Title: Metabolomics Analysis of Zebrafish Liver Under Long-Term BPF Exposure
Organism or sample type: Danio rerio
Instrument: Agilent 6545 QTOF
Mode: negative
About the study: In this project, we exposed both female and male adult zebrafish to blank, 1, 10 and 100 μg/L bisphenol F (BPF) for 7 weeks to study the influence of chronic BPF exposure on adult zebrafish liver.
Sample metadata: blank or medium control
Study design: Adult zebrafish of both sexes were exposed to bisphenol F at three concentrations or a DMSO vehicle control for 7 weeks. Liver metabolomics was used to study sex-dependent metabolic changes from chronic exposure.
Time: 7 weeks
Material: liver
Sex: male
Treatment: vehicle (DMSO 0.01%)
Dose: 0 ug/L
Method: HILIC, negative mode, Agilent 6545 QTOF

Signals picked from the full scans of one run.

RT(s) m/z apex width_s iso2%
13 119.0 1.1e4 7 -
20 119.0 1.2e4 6 -
27 119.0 1.2e4 11 -
36 103.0 7.6e2 9 -
38 143.1 4.8e2 12 -
39 311.2 9.4e2 5 -
41 293.1 5.1e2 7 -
43 166.1 2.9e3 20 -
44 104.0 2.0e3 19 -
44 250.0 6.9e2 27 -
44 97.0 6.6e2 78 -
44 258.9 5.3e2 15 -
44 154.9 5.1e2 15 -
46 89.0 9.0e2 17 -
46 208.9 8.3e2 15 -
46 343.1 4.6e2 15 -
47 336.9 1.6e3 17 -
47 169.1 6.8e2 17 -
47 143.1 5.4e2 25 -
48 95.0 1.7e4 68 -
48 173.0 3.5e3 15 -
48 171.0 6.9e2 17 -
48 83.0 6.3e2 17 -
48 485.1 4.8e2 15 -
49 414.9 4.9e2 12 -
49 474.8 4.9e2 12 -
50 77.0 1.1e3 28 -
50 84.0 1.0e3 25 -
50 210.9 4.5e2 13 -
55 865.5 2.1e5 5 13
55 509.3 1.0e5 5 4
55 489.3 5.6e3 6 -
55 507.3 1.2e3 6 -
55 525.3 8.7e2 6 -
55 495.3 7.2e2 5 -
56 473.3 1.8e4 6 4
56 339.2 5.7e3 6 -
56 298.9 2.9e3 6 -
56 535.3 1.7e3 6 -
56 279.2 1.4e3 8 -
